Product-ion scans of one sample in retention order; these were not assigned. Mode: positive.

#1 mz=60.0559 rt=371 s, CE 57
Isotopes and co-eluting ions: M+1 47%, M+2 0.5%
| m/z | rel. int. |
|---|---|
| 60.056 | 100 |

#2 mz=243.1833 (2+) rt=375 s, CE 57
| m/z | rel. int. |
|---|---|
| 55.018 | 3 |
| 57.070 | 19 |
| 58.065 | 11 |
| 59.049 | 3 |
| 62.060 | 11 |
| 67.054 | 9 |
| 72.045 | 4 |
| 73.028 | 4 |
| 73.227 | 2 |
| 79.054 | 5 |
| 81.070 | 35 |
| 84.081 | 31 |
| 85.065 | 19 |
| 85.848 | 2 |
| 95.085 | 5 |
| 99.044 | 9 |
| 101.024 | 3 |
| 102.091 | 100 |
| 103.095 | 3 |
| 123.117 | 29 |
| 128.107 | 6 |
| 145.050 | 16 |
| 154.408 | 2 |
| 162.076 | 5 |
| 164.610 | 5 |
| 173.123 | 7 |
| 185.789 | 2 |
| 193.139 | 66 |
| 193.640 | 9 |
| 199.628 | 3 |
| 202.108 | 34 |
| 215.152 | 10 |
| 243.183 | 79 |
| 302.196 | 9 |
| 324.218 | 3 |
| 345.238 | 18 |

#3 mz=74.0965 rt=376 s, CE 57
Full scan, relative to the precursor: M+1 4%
| m/z | rel. int. |
|---|---|
| 74.060 | 1 |
| 74.097 | 100 |

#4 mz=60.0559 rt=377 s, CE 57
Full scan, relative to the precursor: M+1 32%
| m/z | rel. int. |
|---|---|
| 60.045 | 22 |
| 60.056 | 100 |
| 60.064 | 21 |

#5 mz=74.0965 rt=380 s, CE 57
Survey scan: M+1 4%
| m/z | rel. int. |
|---|---|
| 74.060 | 1 |
| 74.097 | 100 |

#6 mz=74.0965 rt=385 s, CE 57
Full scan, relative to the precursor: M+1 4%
| m/z | rel. int. |
|---|---|
| 74.060 | 1 |
| 74.097 | 100 |

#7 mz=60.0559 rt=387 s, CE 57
| m/z | rel. int. |
|---|---|
| 56.128 | 1 |
| 60.056 | 100 |

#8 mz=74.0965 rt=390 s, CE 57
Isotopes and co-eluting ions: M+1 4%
| m/z | rel. int. |
|---|---|
| 74.060 | 1 |
| 74.097 | 100 |

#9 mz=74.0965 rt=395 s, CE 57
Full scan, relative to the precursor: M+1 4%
| m/z | rel. int. |
|---|---|
| 74.097 | 100 |

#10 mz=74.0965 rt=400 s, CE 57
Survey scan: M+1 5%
| m/z | rel. int. |
|---|---|
| 74.060 | 1 |
| 74.097 | 100 |

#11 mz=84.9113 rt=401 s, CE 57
| m/z | rel. int. |
|---|---|
| 56.050 | 1 |
| 68.050 | 1 |
| 84.911 | 100 |

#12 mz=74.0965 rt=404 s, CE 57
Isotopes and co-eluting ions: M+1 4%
| m/z | rel. int. |
|---|---|
| 74.060 | 1 |
| 74.097 | 100 |

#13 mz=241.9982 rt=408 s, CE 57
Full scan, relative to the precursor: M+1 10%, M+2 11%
| m/z | rel. int. |
|---|---|
| 54.959 | 1 |
| 107.137 | 1 |
| 219.926 | 1 |
| 241.998 | 100 |

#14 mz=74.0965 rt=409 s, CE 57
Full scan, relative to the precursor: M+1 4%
| m/z | rel. int. |
|---|---|
| 56.050 | 1 |
| 74.096 | 100 |

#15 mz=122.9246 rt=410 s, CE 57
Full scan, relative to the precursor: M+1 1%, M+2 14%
| m/z | rel. int. |
|---|---|
| 68.743 | 95 |
| 81.463 | 100 |
| 111.819 | 91 |

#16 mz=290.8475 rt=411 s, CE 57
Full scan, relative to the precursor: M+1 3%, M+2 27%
| m/z | rel. int. |
|---|---|
| 122.925 | 100 |
| 206.886 | 12 |

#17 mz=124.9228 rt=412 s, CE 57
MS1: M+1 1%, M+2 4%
| m/z | rel. int. |
|---|---|
| 69.045 | 90 |
| 84.045 | 100 |
| 87.896 | 64 |
| 101.046 | 75 |

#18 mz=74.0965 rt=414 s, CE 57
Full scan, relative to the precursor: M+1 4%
| m/z | rel. int. |
|---|---|
| 56.050 | 1 |
| 74.097 | 100 |

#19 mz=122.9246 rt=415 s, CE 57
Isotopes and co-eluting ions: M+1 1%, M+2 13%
| m/z | rel. int. |
|---|---|
| 52.015 | 81 |
| 54.981 | 75 |
| 56.929 | 69 |
| 60.900 | 84 |
| 60.995 | 68 |
| 62.083 | 76 |
| 62.087 | 71 |
| 65.914 | 64 |
| 67.100 | 89 |
| 68.031 | 79 |
| 70.076 | 84 |
| 70.958 | 83 |
| 73.040 | 82 |
| 76.053 | 69 |
| 82.886 | 100 |
| 84.116 | 89 |
| 102.008 | 82 |
| 104.905 | 86 |
| 110.110 | 77 |

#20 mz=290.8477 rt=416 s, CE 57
| m/z | rel. int. |
|---|---|
| 122.925 | 100 |
| 206.886 | 11 |
| 221.235 | 1 |

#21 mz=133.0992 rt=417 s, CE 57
| m/z | rel. int. |
|---|---|
| 86.097 | 53 |
| 87.100 | 100 |
| 87.157 | 2 |

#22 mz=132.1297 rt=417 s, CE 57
| m/z | rel. int. |
|---|---|
| 69.070 | 1 |
| 86.097 | 100 |
| 111.890 | 1 |

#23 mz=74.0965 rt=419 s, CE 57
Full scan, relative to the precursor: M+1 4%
| m/z | rel. int. |
|---|---|
| 56.050 | 1 |
| 74.097 | 100 |

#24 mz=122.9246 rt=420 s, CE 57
| m/z | rel. int. |
|---|---|
| 85.867 | 100 |

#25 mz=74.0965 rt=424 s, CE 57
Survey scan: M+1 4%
| m/z | rel. int. |
|---|---|
| 56.050 | 1 |
| 74.097 | 100 |

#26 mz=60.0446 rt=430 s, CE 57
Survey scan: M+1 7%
| m/z | rel. int. |
|---|---|
| 50.546 | 100 |

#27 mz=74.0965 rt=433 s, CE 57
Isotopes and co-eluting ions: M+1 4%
| m/z | rel. int. |
|---|---|
| 56.050 | 1 |
| 74.097 | 100 |

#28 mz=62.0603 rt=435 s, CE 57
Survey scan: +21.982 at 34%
| m/z | rel. int. |
|---|---|
| 54.727 | 42 |
| 62.060 | 100 |

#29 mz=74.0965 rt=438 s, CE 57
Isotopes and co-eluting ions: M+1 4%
| m/z | rel. int. |
|---|---|
| 56.050 | 1 |
| 74.097 | 100 |

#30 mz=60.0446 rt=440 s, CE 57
| m/z | rel. int. |
|---|---|
| 53.092 | 100 |

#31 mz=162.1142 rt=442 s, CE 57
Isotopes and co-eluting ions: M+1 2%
| m/z | rel. int. |
|---|---|
| 72.063 | 2 |
| 74.079 | 96 |
| 115.105 | 33 |
| 120.104 | 11 |
| 162.114 | 100 |

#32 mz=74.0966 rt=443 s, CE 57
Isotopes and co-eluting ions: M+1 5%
| m/z | rel. int. |
|---|---|
| 56.050 | 1 |
| 74.097 | 100 |

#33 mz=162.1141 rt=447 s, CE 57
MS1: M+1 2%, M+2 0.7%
| m/z | rel. int. |
|---|---|
| 72.063 | 2 |
| 74.079 | 97 |
| 115.105 | 33 |
| 120.104 | 11 |
| 162.114 | 100 |

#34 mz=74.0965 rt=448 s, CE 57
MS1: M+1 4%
| m/z | rel. int. |
|---|---|
| 56.050 | 1 |
| 74.097 | 100 |

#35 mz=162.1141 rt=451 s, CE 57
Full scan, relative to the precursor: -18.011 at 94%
| m/z | rel. int. |
|---|---|
| 74.079 | 99 |
| 85.962 | 6 |
| 104.896 | 7 |
| 106.857 | 5 |
| 115.105 | 35 |
| 120.104 | 11 |
| 121.859 | 6 |
| 162.114 | 100 |

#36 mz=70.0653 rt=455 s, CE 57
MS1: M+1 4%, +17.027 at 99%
| m/z | rel. int. |
|---|---|
| 68.050 | 2 |
| 70.065 | 100 |

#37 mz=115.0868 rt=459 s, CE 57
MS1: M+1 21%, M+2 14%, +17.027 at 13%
| m/z | rel. int. |
|---|---|
| 70.065 | 100 |
| 115.087 | 1 |

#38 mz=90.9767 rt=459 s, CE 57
| m/z | rel. int. |
|---|---|
| 54.903 | 54 |
| 65.039 | 100 |
| 72.098 | 54 |

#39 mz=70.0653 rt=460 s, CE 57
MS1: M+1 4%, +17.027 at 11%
| m/z | rel. int. |
|---|---|
| 68.050 | 2 |
| 70.065 | 100 |

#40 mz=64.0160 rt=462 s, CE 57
| m/z | rel. int. |
|---|---|
| 50.393 | 100 |
| 50.535 | 83 |
| 52.506 | 92 |
| 52.761 | 72 |
| 53.814 | 89 |
| 57.517 | 72 |
| 57.585 | 70 |
| 57.830 | 78 |
| 59.634 | 97 |
| 60.326 | 78 |
| 60.330 | 94 |
| 61.411 | 92 |
| 61.414 | 93 |
| 61.628 | 78 |
| 62.027 | 79 |
| 62.415 | 93 |

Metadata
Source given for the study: Eggerthella lenta
Acquired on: Thermo Q Exactive HF hybrid Orbitrap
This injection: sample: HR_2243_TP3i_1; material: Bacterial culture supernatant; strain: 2243; chromatography: HILIC; ACQUITY UPLC BEH Amide (150 x 2.1mm,1.7um); time: 44
Project: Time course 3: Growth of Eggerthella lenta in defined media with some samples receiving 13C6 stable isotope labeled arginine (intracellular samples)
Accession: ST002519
